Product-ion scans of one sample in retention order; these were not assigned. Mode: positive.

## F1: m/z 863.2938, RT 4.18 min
335.0912 (100) 367.1179 (42) 336.0956 (20) 307.0961 (14) 289.0854 (14) 327.1230 (9) 317.0809 (9) 368.1213 (9) 261.0911 (7) 137.0594 (7) 121.0283 (6) 305.0808 (5) 351.1225 (5) 308.1019 (4) 339.1221 (4) 306.0868 (4) 337.1053 (3) 167.0703 (3) 357.1329 (3) 191.0703 (3) 319.0962 (3) 277.0851 (3) 278.0921 (3)

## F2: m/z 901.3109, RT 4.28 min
121.0285 (100) 167.0703 (16) 365.1023 (16) 397.1274 (14) 337.1064 (9) 181.0495 (8) 122.0319 (8) 381.1328 (4) 191.0707 (4) 349.1089 (4) 277.0853 (4) 305.0814 (4) 366.1074 (3) 369.1303 (3) 351.1234 (3) 131.0490 (3) 107.0491 (3) 345.0977 (3) 245.0809 (3)

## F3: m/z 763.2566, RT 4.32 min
121.0285 (100) 181.0495 (77) 167.0703 (65) 191.0700 (54) 207.0647 (27) 345.0970 (15) 161.0598 (13) 137.0596 (12) 235.0965 (11) 189.0910 (10) 205.0859 (10) 179.0696 (10) 131.0490 (9) 192.0747 (9) 233.0821 (8) 151.0753 (5) 209.0811 (5) 397.1259 (5) 217.0856 (5) 182.0529 (5) 163.0754 (5) 175.0755 (5) 337.1082 (5) 81.0336 (5) 173.0603 (5) 447.3493 (4) 219.1023 (4) 187.0754 (4) 153.0545 (4) 122.0317 (4) 168.0741 (4) 325.1095 (3) 346.1007 (3) 203.0706 (3) 107.0490 (3) 133.0649 (3)

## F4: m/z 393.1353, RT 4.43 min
179.0341 (100) 299.0910 (58) 269.1899 (32) 329.2112 (31) 311.2003 (28) 300.0942 (10) 270.1931 (9) 312.2032 (9) 330.2139 (9) 59.0609 (9) 180.0373 (8) 251.1791 (8) 149.0234 (6) 197.0446 (5) 211.1487 (5) 315.1956 (4) 95.0857 (3) 81.0701 (3) 109.1012 (3) 71.0859 (3)

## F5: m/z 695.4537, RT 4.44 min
359.2195 (100) 349.1993 (50) 360.2242 (29) 369.2043 (14) 347.1835 (12) 341.2091 (11) 357.2036 (11) 358.2078 (10) 350.2013 (9) 323.1989 (8) 331.1908 (7) 269.1895 (5) 315.1949 (4) 359.1764 (4) 131.0491 (4) 345.2028 (4) 348.1868 (4) 329.2109 (3) 121.0284 (3)

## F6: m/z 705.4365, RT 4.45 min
369.2041 (100) 370.2068 (36) 355.1878 (32) 359.2199 (26) 357.2043 (24) 337.1047 (16) 358.2068 (13) 369.1350 (13) 373.1994 (9) 319.2266 (8) 356.1931 (7) 317.2115 (6) 371.1802 (6) 337.1758 (6) 359.1815 (4) 121.0283 (3)

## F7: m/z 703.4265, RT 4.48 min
357.2041 (100) 358.2077 (26) 369.2039 (19) 353.2315 (13) 121.0287 (9) 373.1982 (8) 335.2229 (7) 351.2162 (4) 355.1888 (4) 370.2080 (4) 368.1205 (3) 352.2173 (3) 167.0708 (3)

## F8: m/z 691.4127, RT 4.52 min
357.2040 (100) 358.2080 (22) 355.1886 (13) 356.1909 (10) 95.0855 (7) 227.1273 (4) 333.2031 (4) 109.1016 (3) 81.0703 (3)

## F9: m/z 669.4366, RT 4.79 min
335.2194 (100) 357.2025 (97) 358.2060 (20) 336.2227 (20) 325.2707 (10) 217.0817 (4)

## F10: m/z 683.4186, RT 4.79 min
299.2003 (100) 300.2036 (30) 315.1955 (22) 335.2193 (19) 147.0806 (10) 316.1989 (8) 187.1118 (5) 336.2220 (4) 109.1015 (3) 269.1902 (3) 145.1012 (3) 357.2017 (3) 325.2715 (3)

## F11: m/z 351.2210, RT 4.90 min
301.2155 (100) 271.2051 (92) 95.0856 (77) 133.1012 (69) 81.0701 (66) 263.1252 (66) 253.1952 (63) 147.1169 (63) 299.1998 (63) 107.0855 (63) 93.0699 (61) 121.1012 (61) 109.1012 (57) 333.2051 (55) 255.2108 (54) 287.2003 (53) 159.1171 (49) 199.1480 (48) 259.2058 (47) 71.0859 (47) 99.0806 (47) 161.1327 (46) 119.0856 (44) 173.1324 (43) 135.1168 (43) 333.2431 (42) 105.0699 (42) 269.1898 (39) 67.0546 (37) 207.0998 (37) 277.1409 (37) 217.1591 (36) 145.1012 (36) 79.0545 (35) 137.0959 (35) 317.2097 (34)

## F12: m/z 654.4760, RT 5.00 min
321.1824 (100) 339.1934 (67) 301.2157 (12)

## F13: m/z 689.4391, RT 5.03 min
373.2356 (100) 321.1824 (57) 339.1935 (49) 374.2388 (21) 322.1861 (11) 323.1978 (10) 340.1974 (10) 355.2249 (10) 373.1987 (5) 109.1012 (5) 67.0546 (4) 95.0857 (4) 81.0700 (4) 125.0962 (3) 107.0858 (3)

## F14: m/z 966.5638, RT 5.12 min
337.1774 (100) 339.1930 (21) 338.1808 (20)

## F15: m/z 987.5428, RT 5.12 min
359.1599 (100) 360.1635 (15) 355.1869 (13) 359.2161 (11) 357.2020 (10) 356.1905 (5) 361.1752 (5)

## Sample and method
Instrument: Q Exactive
Study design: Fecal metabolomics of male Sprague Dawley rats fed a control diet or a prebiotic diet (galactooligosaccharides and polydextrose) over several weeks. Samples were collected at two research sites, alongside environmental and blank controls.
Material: bedding
Run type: medium control
Project: ONR RatStudy
